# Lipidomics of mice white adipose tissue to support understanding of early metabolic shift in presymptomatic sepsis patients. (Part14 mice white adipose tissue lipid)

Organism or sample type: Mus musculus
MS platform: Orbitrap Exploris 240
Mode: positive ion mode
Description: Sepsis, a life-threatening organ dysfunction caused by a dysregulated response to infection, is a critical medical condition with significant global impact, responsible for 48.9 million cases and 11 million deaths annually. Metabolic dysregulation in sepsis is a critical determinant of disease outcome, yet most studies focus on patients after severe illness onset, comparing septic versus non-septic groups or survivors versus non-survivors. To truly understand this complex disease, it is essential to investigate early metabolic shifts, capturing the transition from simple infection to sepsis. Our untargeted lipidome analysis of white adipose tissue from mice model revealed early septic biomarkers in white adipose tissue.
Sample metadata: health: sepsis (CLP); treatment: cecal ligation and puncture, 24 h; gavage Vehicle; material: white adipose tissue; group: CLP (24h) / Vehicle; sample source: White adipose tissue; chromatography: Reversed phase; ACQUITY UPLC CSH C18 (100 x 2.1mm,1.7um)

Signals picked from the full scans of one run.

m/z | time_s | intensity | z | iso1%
304.300 | 53 | 4.0e5 | - | -
1279.779 | 53 | 3.7e5 | 1 | 80
223.064 | 54 | 3.6e6 | - | -
450.204 | 54 | 2.5e6 | 1 | 23
478.236 | 54 | 2.5e6 | 1 | 25
640.393 | 54 | 2.2e6 | 1 | 32
578.040 | 54 | 1.2e6 | - | -
866.556 | 54 | 9.4e5 | 2 | 94
492.251 | 54 | 9.3e5 | 1 | 28
428.280 | 54 | 7.0e5 | 1 | 27
552.353 | 54 | 6.1e5 | - | -
430.259 | 54 | 5.7e5 | - | -
251.128 | 54 | 5.3e5 | - | -
224.062 | 54 | 4.9e5 | - | -
458.290 | 54 | 4.2e5 | - | -
641.898 | 54 | 3.5e5 | - | -
337.075 | 54 | 3.3e5 | - | -
804.492 | 54 | 3.3e5 | 1 | 50
426.342 | 54 | 3.3e5 | - | -
593.232 | 54 | 3.0e5 | - | -
355.190 | 54 | 3.0e5 | - | -
313.083 | 54 | 1.4e6 | 1 | 18
544.387 | 54 | 5.9e5 | 2 | 60
566.401 | 54 | 3.9e5 | 2 | 74
291.153 | 54 | 3.5e5 | - | -
255.159 | 55 | 1.8e6 | - | -
370.295 | 55 | 1.3e6 | 1 | 27
265.079 | 55 | 1.2e6 | 1 | 16
297.206 | 55 | 1.2e6 | 1 | 23
224.128 | 55 | 1.0e6 | - | -
522.374 | 55 | 8.0e5 | 2 | 61
314.233 | 55 | 7.2e5 | - | -
478.322 | 55 | 4.3e5 | 1 | 37
381.254 | 55 | 3.6e5 | - | -
342.264 | 55 | 3.5e5 | - | -
500.361 | 56 | 1.1e6 | 2 | 47
372.384 | 56 | 4.3e5 | - | -
982.688 | 56 | 3.1e5 | 1 | 55
350.173 | 56 | 1.7e6 | 1 | 14
478.348 | 56 | 1.3e6 | 2 | 57
938.662 | 56 | 5.9e5 | 1 | 48
439.241 | 56 | 3.5e5 | 1 | 29
456.335 | 57 | 1.5e6 | 2 | 47
384.192 | 57 | 1.0e6 | - | -
894.636 | 57 | 8.7e5 | 1 | 59
303.153 | 57 | 8.5e5 | - | -
334.178 | 57 | 4.2e5 | - | -
512.416 | 57 | 3.9e5 | 1 | 27
597.374 | 57 | 3.7e5 | 2 | 74
375.163 | 57 | 3.2e5 | - | -
850.609 | 58 | 1.5e6 | 1 | 53
434.322 | 58 | 1.2e6 | 2 | 54
328.357 | 58 | 2.9e6 | 1 | 25
806.584 | 58 | 2.6e6 | 1 | 43
412.309 | 58 | 8.9e5 | 2 | 48
292.166 | 58 | 4.4e5 | - | -
468.389 | 58 | 3.9e5 | - | -
403.795 | 58 | 3.1e5 | 2 | 46
422.327 | 59 | 5.7e5 | - | -
423.331 | 59 | 5.0e5 | 1 | 18
363.210 | 59 | 3.7e5 | 1 | 24
302.305 | 59 | 2.9e5 | - | -
503.114 | 60 | 2.5e6 | 1 | 35
565.036 | 60 | 8.1e5 | 1 | 27
457.252 | 60 | 6.0e5 | 1 | 44
269.247 | 60 | 4.2e5 | 1 | 17
280.263 | 60 | 3.1e5 | - | -
568.340 | 60 | 3.3e6 | 1 | 40
425.775 | 60 | 1.7e6 | 2 | 53
379.305 | 60 | 1.6e6 | 1 | 18
372.311 | 60 | 1.3e6 | 1 | 23
452.395 | 60 | 4.1e5 | 1 | 35
424.363 | 60 | 4.0e5 | 1 | 27
219.174 | 60 | 3.3e5 | - | -
309.242 | 60 | 3.0e5 | - | -
442.295 | 61 | 2.5e6 | 1 | 30
305.168 | 61 | 1.9e6 | 1 | 14
620.358 | 61 | 1.2e6 | 1 | 39
369.206 | 61 | 1.0e6 | 1 | 20
351.243 | 61 | 9.0e5 | 1 | 28
529.382 | 61 | 4.9e5 | 2 | 55
592.327 | 61 | 4.5e5 | 1 | 39
551.395 | 61 | 3.5e5 | 2 | 76
606.342 | 61 | 2.9e5 | - | -
850.543 | 62 | 3.4e6 | 1 | 53
335.279 | 62 | 3.3e6 | 1 | 20
285.161 | 62 | 1.5e6 | - | -
352.306 | 62 | 1.4e6 | 1 | 18
229.099 | 62 | 1.1e6 | - | -
633.351 | 62 | 1.0e6 | 1 | 32
408.368 | 62 | 6.6e5 | 1 | 27
507.369 | 62 | 6.3e5 | 2 | 48
545.210 | 62 | 3.2e5 | 1 | 36
781.982 | 62 | 1.1e6 | 2 | 93
521.657 | 62 | 8.6e5 | 3 | 80
485.356 | 62 | 6.8e5 | 2 | 63
672.767 | 62 | 6.7e5 | - | -
380.337 | 62 | 3.8e5 | 1 | 35
313.237 | 62 | 3.7e5 | - | -
353.230 | 62 | 3.6e5 | - | -
376.306 | 62 | 3.6e5 | - | -
301.141 | 62 | 3.5e5 | - | -
952.679 | 62 | 3.1e5 | 1 | 62
526.293 | 63 | 1.7e6 | 1 | 30
291.253 | 63 | 1.3e6 | 1 | 18
277.216 | 63 | 1.1e6 | 1 | 19
472.342 | 63 | 3.5e5 | - | -
355.284 | 63 | 9.3e5 | 1 | 29
463.343 | 63 | 7.1e5 | 2 | 45
494.324 | 63 | 5.5e5 | 1 | 23
515.261 | 63 | 5.1e5 | - | -
908.652 | 63 | 5.0e5 | 1 | 50
279.232 | 63 | 3.0e5 | - | -
441.330 | 64 | 5.9e5 | 2 | 46
354.181 | 64 | 3.9e5 | - | -
261.221 | 64 | 3.8e5 | - | -
224.062 | 65 | 3.1e6 | 1 | 7
225.060 | 65 | 2.1e6 | - | -
355.070 | 65 | 2.1e6 | 1 | 38
369.199 | 65 | 1.8e6 | 1 | 28
398.326 | 65 | 1.5e6 | 1 | 28
227.022 | 65 | 1.3e6 | - | -
282.050 | 65 | 9.6e5 | - | -
248.059 | 65 | 8.5e5 | - | -
207.032 | 65 | 7.4e5 | - | -
864.625 | 65 | 7.3e5 | 1 | 48
283.047 | 65 | 5.9e5 | - | -
406.138 | 65 | 5.3e5 | - | -
672.434 | 65 | 5.3e5 | 1 | 50
226.042 | 65 | 4.4e5 | - | -
227.040 | 65 | 4.1e5 | - | -
250.038 | 65 | 3.7e5 | - | -
282.279 | 65 | 3.1e5 | - | -
322.077 | 65 | 3.1e5 | - | -
604.292 | 65 | 3.1e5 | - | -
572.335 | 65 | 1.6e6 | 1 | 34
554.288 | 65 | 1.3e6 | 1 | 33
820.599 | 65 | 1.1e6 | 1 | 45
233.190 | 65 | 5.5e5 | - | -
295.227 | 65 | 5.5e5 | - | -
570.355 | 65 | 5.4e5 | 1 | 47
419.316 | 65 | 4.9e5 | 2 | 33
504.827 | 65 | 4.8e5 | - | -
448.185 | 65 | 4.3e5 | 1 | 47
505.078 | 65 | 3.5e5 | - | -
634.756 | 65 | 3.4e5 | 3 | 87
341.109 | 65 | 3.3e5 | - | -
420.154 | 65 | 3.2e5 | 1 | 38
502.293 | 66 | 2.4e6 | 1 | 27
776.573 | 66 | 1.7e6 | 1 | 45
448.342 | 66 | 1.5e6 | 1 | 32
282.181 | 66 | 3.6e5 | - | -
306.181 | 66 | 3.6e5 | - | -
504.576 | 66 | 3.1e5 | - | -
564.296 | 67 | 3.3e6 | 1 | 38
592.327 | 67 | 1.1e6 | 1 | 39
547.269 | 67 | 9.0e5 | 1 | 38
606.343 | 67 | 5.3e5 | - | -
673.101 | 67 | 4.7e5 | - | -
437.347 | 67 | 4.3e5 | - | -
732.547 | 67 | 2.3e6 | 1 | 37
438.081 | 67 | 7.2e5 | 1 | 22
251.143 | 67 | 7.2e5 | - | -
384.347 | 67 | 4.1e5 | - | -
424.342 | 68 | 2.8e6 | 1 | 27
688.521 | 68 | 2.5e6 | 1 | 37
335.133 | 68 | 1.8e6 | 1 | 17
478.293 | 68 | 1.8e6 | 1 | 27
393.321 | 68 | 1.7e6 | 1 | 15
397.054 | 68 | 1.1e6 | 1 | 22
466.410 | 68 | 4.6e5 | 1 | 23
530.288 | 69 | 2.6e6 | 1 | 29
291.232 | 69 | 1.1e6 | 1 | 22
444.441 | 69 | 6.2e5 | - | -
547.314 | 69 | 3.2e5 | - | -
319.184 | 69 | 7.0e5 | 1 | 20
438.379 | 69 | 4.0e5 | 1 | 31
277.173 | 69 | 3.2e5 | - | -
492.364 | 69 | 3.0e5 | 2 | 59
644.494 | 70 | 2.7e6 | 1 | 34
366.321 | 70 | 2.2e6 | 1 | 21
338.378 | 70 | 9.5e5 | 1 | 29
422.384 | 70 | 8.0e5 | 1 | 25
394.353 | 70 | 6.2e5 | 1 | 27
430.425 | 70 | 4.4e5 | 1 | 31
482.324 | 70 | 3.5e5 | - | -
600.468 | 71 | 2.6e6 | 1 | 37
418.353 | 71 | 4.0e5 | 1 | 30
395.277 | 71 | 3.4e5 | 1 | 29
470.350 | 71 | 3.2e5 | - | -
546.356 | 71 | 1.2e6 | 1 | 28
378.358 | 71 | 4.1e5 | 1 | 22
305.269 | 72 | 1.7e6 | 1 | 23
567.364 | 72 | 4.4e5 | - | -
506.288 | 72 | 4.1e5 | 1 | 33
322.295 | 72 | 3.4e5 | - | -
350.326 | 72 | 2.9e5 | - | -
556.442 | 73 | 2.9e6 | 1 | 34
834.614 | 73 | 4.8e5 | 1 | 33
386.399 | 73 | 2.0e6 | 1 | 25
